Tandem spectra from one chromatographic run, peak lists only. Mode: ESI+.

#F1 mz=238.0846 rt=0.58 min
m/z 231.9380:46;225.0075:88;221.0776:52;220.0970:40;213.9766:48;213.9211:66;203.1866:82;196.0619:64;192.0982:56;192.0711:76;191.0500:66;177.0072:50;175.9946:44;168.0621:66;147.0692:58;137.0987:38;133.0862:56;89.0605:100.

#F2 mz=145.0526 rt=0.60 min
m/z 145.0501:100;138.9941:25;126.0378:58;125.9598:22;122.0150:23;113.9641:16;113.0280:18;99.0625:26.

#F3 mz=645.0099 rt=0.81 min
m/z 641.0058:44;616.9751:35;603.2170:48;584.0881:43;538.8845:100;530.0698:39;509.7994:37;472.9577:33;457.3896:50;442.3449:74;407.9099:56;354.0623:41;298.1154:35;290.0398:35.

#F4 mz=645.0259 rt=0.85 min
m/z 607.0714:100;605.1475:57;596.1162:66;582.9197:57;581.7495:80;567.0096:94;530.8759:77;530.3800:80;530.0010:63;468.8085:69;465.4351:86;448.3102:86;419.3700:63;402.9448:91;358.0081:80;349.9062:69;309.0374:89;305.9086:57.

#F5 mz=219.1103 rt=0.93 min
m/z 217.1041:100;215.0703:6;212.8613:8;202.0530:9;190.9962:8;162.9713:11;149.0208:8;124.0746:7;103.0791:7.

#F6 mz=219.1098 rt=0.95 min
m/z 219.1124:66;217.1051:100;214.9400:23;187.9855:17;98.0096:22.

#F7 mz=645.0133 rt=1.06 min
m/z 645.0116:100;619.9915:16;583.0702:12;580.9423:15;553.3123:17;551.3220:20;544.9147:18;527.0490:24;523.7950:15;506.9864:30;475.8096:15;475.3947:20;448.9840:14;408.4708:11;392.1287:12;365.8486:16;296.0080:12;207.0419:16.

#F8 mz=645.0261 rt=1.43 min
m/z 631.2247:49;622.0277:83;557.5837:80;539.9955:100;535.1985:83;528.8371:57;484.8482:57;457.0030:49;413.0249:46;407.9728:94;360.3650:71;355.0511:63;339.2209:54;311.8160:60.

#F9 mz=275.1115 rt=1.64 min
m/z 275.1100:100;272.9290:3;231.0841:13;175.9095:3;167.9164:2;163.1483:2;91.0557:4.

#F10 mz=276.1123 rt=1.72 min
m/z 276.1124:100;270.9702:21;270.9284:20;258.1383:24;253.9755:27;243.0502:28;237.1526:40;219.0712:36;217.1024:23;213.9204:35;192.9548:24;188.9991:25;171.1390:22;170.0156:33;157.0731:20;153.0504:34;145.0178:39;76.9580:26.

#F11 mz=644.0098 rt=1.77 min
m/z 644.0172:100;641.0044:12;597.1876:5;581.1567:6;552.9446:8;544.2142:5;503.0112:5;499.9973:7;474.1192:7;472.1873:5;455.9630:12;363.8280:5;321.1005:4;301.1576:6;292.9041:6;260.2578:6;245.9358:7;95.0460:7.

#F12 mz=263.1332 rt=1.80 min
m/z 263.1367:36;261.1293:100;239.0293:6;227.9616:5;216.9342:5;91.0537:5.

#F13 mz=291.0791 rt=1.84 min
m/z 291.0797:35;289.0900:100;275.0089:8;269.0207:8;267.8483:8;231.0834:19;221.0678:6;206.0130:8;195.1229:11;195.0558:6;192.9076:6;191.1077:9;177.0425:16;169.0372:8;158.0650:6;137.0133:11;115.0094:8;84.9390:7.

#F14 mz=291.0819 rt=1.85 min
m/z 291.0835:62;289.0886:100;279.0211:12;268.8925:7;264.1391:7;249.0921:8;231.0813:15;221.0753:13;207.0279:7;178.9994:8;177.0417:8;176.9854:8;173.9989:9;162.9546:9;152.0832:7;139.0521:8;132.9607:8;109.1058:7.

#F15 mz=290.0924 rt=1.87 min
m/z 290.0930:100;276.9248:32;267.0464:27;266.9102:36;247.0659:17;244.1028:25;241.1345:25;231.8788:27;231.0789:40;231.0511:20;224.8883:23;177.0492:36;164.9836:26;163.0273:17;157.0844:27;138.9971:23;128.9854:21;114.9546:22.

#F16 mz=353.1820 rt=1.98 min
m/z 353.1843:100;348.8310:9;337.1426:12;330.0332:11;329.0506:7;310.8466:10;271.0136:8;253.1273:12;251.9146:8;226.1108:13;224.1141:8;222.1208:7;206.0821:8;176.1182:10;176.0847:8;166.0975:13;152.1938:7;97.0318:7.

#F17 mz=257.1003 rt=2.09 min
m/z 257.1002:100;253.0278:9;252.0375:5;239.1441:13;238.2325:5;196.0956:6;189.0198:4;173.0355:5;148.9916:5;147.0856:9;124.1125:6.

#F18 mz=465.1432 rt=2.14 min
m/z 461.8263:76;446.6601:76;445.1051:51;432.0092:66;428.9561:56;416.1523:71;401.1044:56;386.2297:73;326.1926:90;291.9370:63;286.0070:100;275.9035:76;264.0998:83;257.1799:88;222.9713:78;204.0692:63;175.0278:59;118.0870:56.

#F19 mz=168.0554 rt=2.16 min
m/z 168.0552:100;165.0290:6;152.1083:6;151.0261:6;150.9936:5;148.0562:7;146.9822:5;142.0394:6;139.0523:14;135.0491:6;126.0406:22;125.9844:7;120.9869:7;117.0409:17;116.9714:7;108.0315:8;84.9590:5.

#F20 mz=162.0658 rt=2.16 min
m/z 162.0633:57;148.0567:100;145.0173:34;139.0521:90;135.0482:10;126.0470:27;117.0407:13;114.9721:11;100.9696:12;100.0285:14;95.0267:13;84.9609:11.

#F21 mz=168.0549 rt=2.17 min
m/z 168.0539:100;163.0299:8;151.0979:6;146.0497:6;144.9603:4;139.0843:6;139.0536:8;138.9849:3;135.0506:6;133.0328:6;126.0462:12;119.0360:8;114.9698:11;79.0539:3.

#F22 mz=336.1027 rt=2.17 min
m/z 334.1247:45;296.1133:29;291.0609:27;248.0858:27;243.9740:27;233.0734:48;230.1165:32;221.0687:100;201.0822:28;189.0447:27;182.0544:37;177.0441:38;169.0802:42;169.0350:26;163.0304:45;145.0172:60;133.0683:29;115.0069:33.

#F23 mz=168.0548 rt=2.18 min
m/z 168.0546:100;162.0029:4;155.0473:14;154.9768:5;153.0246:6;148.0567:8;143.9952:12;139.0547:17;138.9529:4;135.0482:14;126.9606:3;126.0454:15;121.0948:4;118.9986:6;113.0338:5;95.0252:6;84.9637:5;82.0175:5.

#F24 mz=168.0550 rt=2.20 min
m/z 168.0538:100;166.1836:7;163.0250:6;148.0549:10;146.0428:5;145.0146:9;139.9806:6;139.0503:16;126.9662:5;126.0490:8;125.9905:7;112.0848:5;104.9837:5;84.9590:10.

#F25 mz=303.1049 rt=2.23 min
m/z 303.1076:100;301.1705:26;289.9281:30;262.8958:42;258.1346:27;245.1162:26;231.0427:28;213.0920:48;204.0128:29;177.0792:47;174.9485:42;155.9787:35;147.1215:30;133.0751:38;113.0585:29;90.0589:35;89.0604:29;86.0961:28.

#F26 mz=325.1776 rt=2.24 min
m/z 325.1777:100;323.1456:4;323.1069:4;309.8858:5;307.1494:6;305.1646:6;291.1454:7;289.1282:7;269.0857:5;246.9069:5;207.1154:17;206.0912:5;199.0603:6;186.9288:6;175.1154:5;133.0875:7;130.0839:6;103.0786:8.

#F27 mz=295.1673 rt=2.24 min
m/z 295.1680:100;285.0591:7;281.1346:9;277.9631:7;276.9108:7;274.0130:11;260.0962:9;258.1847:8;256.0506:15;235.0714:9;231.2116:8;195.1112:12;189.0897:8;171.1411:9;168.9724:7;105.0678:7;101.0581:15;86.0606:7.

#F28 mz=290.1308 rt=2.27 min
m/z 290.1300:100;275.1419:12;255.9137:15;253.0263:18;246.1195:12;241.0805:12;210.1152:12;207.0515:12;202.0453:12;199.0582:12;197.0681:13;191.0598:20;188.0542:14;178.1689:9;171.0162:19;158.0744:19;128.0520:14;90.9754:13.

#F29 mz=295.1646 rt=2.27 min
m/z 295.1620:100;293.1496:7;272.9500:6;253.8839:8;235.9693:6;235.8424:5;234.0135:6;195.1076:5;193.0494:8;154.0945:11;139.0956:5;133.0796:19;115.0415:5;107.0707:6.

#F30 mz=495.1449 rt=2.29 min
m/z 495.1452:100;493.2292:12;493.1695:9;468.2704:7;444.7121:8;435.1781:9;425.1733:9;415.1930:7;376.1961:14;348.0877:9;343.9284:7;318.0417:7;312.8740:8;285.1129:7;275.0816:8;268.0208:7;223.0700:8;207.0550:9.

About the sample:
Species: Homo sapiens
Acquired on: maXis
Study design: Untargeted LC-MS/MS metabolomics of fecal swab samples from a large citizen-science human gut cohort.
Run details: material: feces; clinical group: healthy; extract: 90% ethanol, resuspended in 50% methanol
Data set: AmericanGut3K dataset
